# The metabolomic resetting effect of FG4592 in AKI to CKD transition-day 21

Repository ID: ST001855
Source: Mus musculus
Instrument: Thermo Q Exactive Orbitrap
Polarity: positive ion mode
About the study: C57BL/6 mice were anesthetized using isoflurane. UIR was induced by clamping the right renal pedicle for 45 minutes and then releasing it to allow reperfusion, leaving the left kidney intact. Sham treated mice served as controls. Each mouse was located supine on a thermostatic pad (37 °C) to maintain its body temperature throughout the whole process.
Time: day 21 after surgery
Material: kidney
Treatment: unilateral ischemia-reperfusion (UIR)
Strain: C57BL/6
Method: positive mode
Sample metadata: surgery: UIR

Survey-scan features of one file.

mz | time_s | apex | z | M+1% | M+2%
102.1 | 290 | 1.7e6 | 1 | 8 | -
136.1 | 290 | 1.6e6 | - | - | -
224.1 | 290 | 1.5e6 | 1 | 14 | -
455.1 | 290 | 1.4e6 | 1 | 14 | -
129.1 | 290 | 5.3e5 | - | - | -
98.1 | 290 | 2.6e5 | - | - | -
160.1 | 291 | 5.3e5 | - | - | -
137.1 | 291 | 3.9e5 | - | - | -
145.1 | 293 | 2.1e6 | - | - | -
362.1 | 293 | 1.4e6 | 1 | 31 | -
144.1 | 293 | 9.5e5 | - | - | -
130.1 | 293 | 7.2e5 | - | - | -
187.1 | 293 | 3.5e5 | - | - | -
131.1 | 293 | 3.4e5 | - | - | -
140.1 | 293 | 2.9e5 | - | - | -
100.1 | 293 | 2.5e5 | - | - | -
171.1 | 294 | 2.1e6 | - | - | -
166.1 | 294 | 4.7e5 | - | - | -
158.1 | 294 | 4.6e5 | 1 | 14 | 23
120.1 | 294 | 4.4e5 | - | - | -
154.1 | 294 | 3.6e5 | - | - | -
160.1 | 294 | 3.1e5 | - | - | -
120.1 | 294 | 2.5e5 | - | - | -
154.1 | 294 | 2.0e5 | - | - | -
128.1 | 296 | 1.2e6 | - | - | -
183.0 | 296 | 1.1e6 | - | - | -
218.1 | 296 | 7.6e5 | - | - | -
153.1 | 296 | 7.1e5 | - | - | -
246.1 | 296 | 4.2e5 | - | - | -
137.1 | 296 | 3.3e5 | - | - | -
139.1 | 296 | 2.6e5 | - | - | -
221.1 | 296 | 2.1e5 | - | - | -
171.1 | 297 | 2.0e6 | - | - | -
102.1 | 297 | 1.7e6 | - | - | -
156.0 | 297 | 6.1e5 | - | - | -
154.0 | 297 | 4.6e5 | - | - | -
239.1 | 297 | 3.0e5 | - | - | -
99.0 | 297 | 2.7e5 | - | - | -
171.1 | 299 | 2.2e6 | - | - | -
300.1 | 299 | 2.1e6 | 1 | 11 | -
127.0 | 299 | 2.1e6 | - | - | -
194.1 | 299 | 1.2e6 | 1 | 6 | -
126.1 | 299 | 8.4e5 | - | - | -
202.1 | 299 | 7.5e5 | 1 | 18 | -
160.0 | 299 | 5.7e5 | - | - | -
138.1 | 299 | 5.1e5 | - | - | -
249.1 | 299 | 3.7e5 | - | - | -
131.1 | 299 | 3.2e5 | - | - | -
112.1 | 299 | 2.4e5 | - | - | -
211.1 | 299 | 2.3e5 | - | - | -
113.0 | 300 | 1.7e6 | - | - | -
325.2 | 300 | 1.1e6 | 1 | 11 | -
199.2 | 300 | 8.3e5 | 1 | 14 | -
378.1 | 300 | 7.8e5 | - | - | -
151.1 | 300 | 5.1e5 | - | - | -
107.1 | 300 | 4.0e5 | - | - | -
287.1 | 300 | 2.5e5 | - | - | -
125.1 | 300 | 2.4e5 | - | - | -
145.0 | 302 | 1.9e6 | - | - | -
123.1 | 302 | 1.7e6 | - | - | -
104.1 | 302 | 1.3e6 | - | - | -
399.1 | 302 | 5.9e5 | - | - | -
287.1 | 302 | 5.3e5 | - | - | -
156.0 | 302 | 5.3e5 | - | - | -
140.0 | 302 | 2.8e5 | - | - | -
162.1 | 302 | 2.1e5 | - | - | -
234.1 | 304 | 3.0e6 | 1 | 12 | -
152.1 | 304 | 2.6e6 | 1 | 12 | -
205.1 | 304 | 2.3e6 | - | - | -
264.1 | 304 | 1.3e6 | - | - | -
83.1 | 304 | 7.5e5 | - | - | -
140.1 | 304 | 3.3e5 | - | - | -
169.1 | 304 | 2.6e5 | - | - | -
84.1 | 304 | 2.2e5 | - | - | -
284.1 | 305 | 3.9e6 | - | - | -
127.0 | 305 | 1.9e6 | - | - | -
138.0 | 305 | 1.6e6 | - | - | -
144.1 | 305 | 7.6e5 | 1 | 15 | -
111.1 | 305 | 7.1e5 | - | - | -
291.1 | 305 | 5.3e5 | - | - | -
636.1 | 305 | 4.6e5 | - | - | -
138.0 | 305 | 4.2e5 | - | - | -
441.0 | 305 | 3.1e5 | - | - | -
155.1 | 307 | 3.3e5 | - | - | -
145.1 | 308 | 1.7e6 | - | - | -
114.1 | 308 | 5.2e5 | - | - | -
132.0 | 308 | 5.0e5 | - | - | -
99.1 | 308 | 3.7e5 | - | - | -
239.1 | 308 | 3.5e5 | - | - | -
135.1 | 308 | 2.2e5 | - | - | -
229.2 | 309 | 9.4e5 | 1 | 10 | -
129.1 | 309 | 6.8e5 | - | - | -
488.2 | 309 | 3.4e5 | - | - | -
140.0 | 309 | 3.0e5 | - | - | -
184.1 | 309 | 2.8e5 | - | - | -
186.1 | 309 | 2.6e5 | - | - | -
170.1 | 309 | 2.1e5 | - | - | -
194.1 | 311 | 2.5e6 | - | - | -
171.1 | 311 | 2.1e6 | 1 | 12 | -
152.1 | 311 | 2.4e5 | - | - | -
123.1 | 312 | 1.8e6 | - | - | -
199.2 | 312 | 7.6e5 | - | - | -
301.1 | 312 | 7.0e5 | - | - | -
129.1 | 312 | 5.9e5 | - | - | -
151.1 | 312 | 4.5e5 | - | - | -
169.1 | 312 | 3.2e5 | - | - | -
206.1 | 312 | 2.9e5 | - | - | -
145.0 | 314 | 1.7e6 | - | - | -
247.1 | 314 | 1.2e6 | 1 | 12 | -
144.1 | 314 | 1.2e6 | - | - | -
399.1 | 314 | 9.4e5 | - | - | -
160.0 | 314 | 3.8e5 | - | - | -
99.1 | 314 | 3.3e5 | - | - | -
137.1 | 314 | 3.3e5 | - | - | -
160.1 | 314 | 2.7e5 | - | - | -
154.0 | 314 | 2.5e5 | - | - | -
174.1 | 314 | 2.0e5 | - | - | -
287.2 | 315 | 5.9e5 | - | - | -
194.1 | 317 | 3.3e6 | 1 | 11 | 4
144.1 | 317 | 1.0e6 | - | - | -
136.1 | 317 | 6.0e5 | - | - | -
107.1 | 317 | 5.6e5 | - | - | -
166.1 | 317 | 4.0e5 | - | - | -
88.1 | 317 | 3.5e5 | - | - | -
99.5 | 317 | 3.2e5 | - | - | -
128.1 | 317 | 3.2e5 | - | - | -
153.0 | 319 | 3.4e6 | - | - | -
478.1 | 319 | 3.0e6 | 1 | 18 | -
205.1 | 319 | 2.6e6 | 1 | 12 | -
102.1 | 319 | 1.7e6 | - | - | -
262.2 | 319 | 1.5e6 | - | - | -
233.1 | 319 | 9.1e5 | - | - | -
140.1 | 319 | 3.6e5 | - | - | -
160.0 | 319 | 3.3e5 | - | - | -
182.1 | 319 | 3.3e5 | - | - | -
271.1 | 319 | 2.8e5 | - | - | -
163.0 | 319 | 2.4e5 | - | - | -
298.1 | 320 | 1.8e6 | 1 | 12 | -
127.0 | 320 | 1.7e6 | - | - | -
166.1 | 320 | 1.1e6 | - | - | -
137.1 | 320 | 4.6e5 | - | - | -
290.1 | 320 | 3.7e5 | - | - | -
290.1 | 320 | 3.4e5 | - | - | -
171.1 | 320 | 2.3e5 | - | - | -
363.1 | 322 | 9.0e5 | - | - | -
115.0 | 322 | 6.5e5 | - | - | -
307.1 | 322 | 3.5e5 | - | - | -
232.1 | 322 | 2.7e5 | - | - | -
142.1 | 322 | 2.5e5 | - | - | -
112.1 | 323 | 3.0e5 | - | - | -
155.1 | 323 | 2.1e5 | - | - | -
307.1 | 323 | 2.1e5 | - | - | -
208.1 | 323 | 2.0e5 | - | - | -
144.1 | 325 | 1.1e6 | 1 | 9 | -
144.1 | 325 | 7.2e5 | 1 | 14 | -
204.1 | 325 | 3.0e5 | - | - | -
133.1 | 325 | 3.0e5 | - | - | -
215.0 | 325 | 2.5e5 | - | - | -
171.1 | 326 | 2.0e6 | - | - | -
113.0 | 326 | 1.6e6 | - | - | -
98.5 | 326 | 1.3e6 | - | - | -
245.1 | 326 | 5.7e5 | - | - | -
107.1 | 326 | 4.7e5 | - | - | -
120.1 | 326 | 4.5e5 | - | - | -
174.1 | 326 | 2.4e5 | - | - | -
100.1 | 326 | 2.1e5 | - | - | -
310.2 | 328 | 9.6e5 | 1 | 19 | -
229.2 | 328 | 6.7e5 | - | - | -
122.1 | 328 | 3.7e5 | 1 | 16 | -
232.2 | 328 | 2.7e5 | - | - | -
160.1 | 328 | 2.4e5 | - | - | -
168.1 | 328 | 2.0e5 | - | - | -
194.1 | 329 | 2.0e6 | 1 | 13 | -
101.1 | 329 | 1.9e6 | 1 | 5 | -
145.0 | 329 | 1.6e6 | - | - | -
151.1 | 329 | 9.5e5 | - | - | -
277.1 | 329 | 6.1e5 | - | - | -
429.1 | 329 | 3.9e5 | - | - | -
152.1 | 329 | 3.6e5 | - | - | -
208.1 | 329 | 3.0e5 | - | - | -
283.1 | 329 | 2.3e5 | - | - | -
153.0 | 331 | 3.1e6 | 1 | 7 | -
298.1 | 331 | 2.8e6 | - | - | -
166.1 | 331 | 1.4e6 | - | - | -
206.1 | 331 | 3.4e5 | - | - | -
177.1 | 331 | 3.0e5 | - | - | -
182.1 | 331 | 2.8e5 | - | - | -
172.2 | 331 | 2.4e5 | - | - | -
152.1 | 331 | 2.2e5 | - | - | -
102.1 | 332 | 1.6e6 | - | - | -
187.1 | 332 | 3.0e5 | - | - | -
174.1 | 332 | 2.1e5 | - | - | -
224.1 | 334 | 1.1e6 | 1 | 15 | -
269.0 | 334 | 9.9e5 | - | - | -
319.0 | 334 | 9.5e5 | - | - | -
126.1 | 334 | 7.5e5 | - | - | -
282.1 | 334 | 4.9e5 | - | - | -
251.0 | 334 | 3.3e5 | - | - | -
209.1 | 334 | 2.3e5 | - | - | -
251.1 | 335 | 1.8e6 | 1 | 10 | -
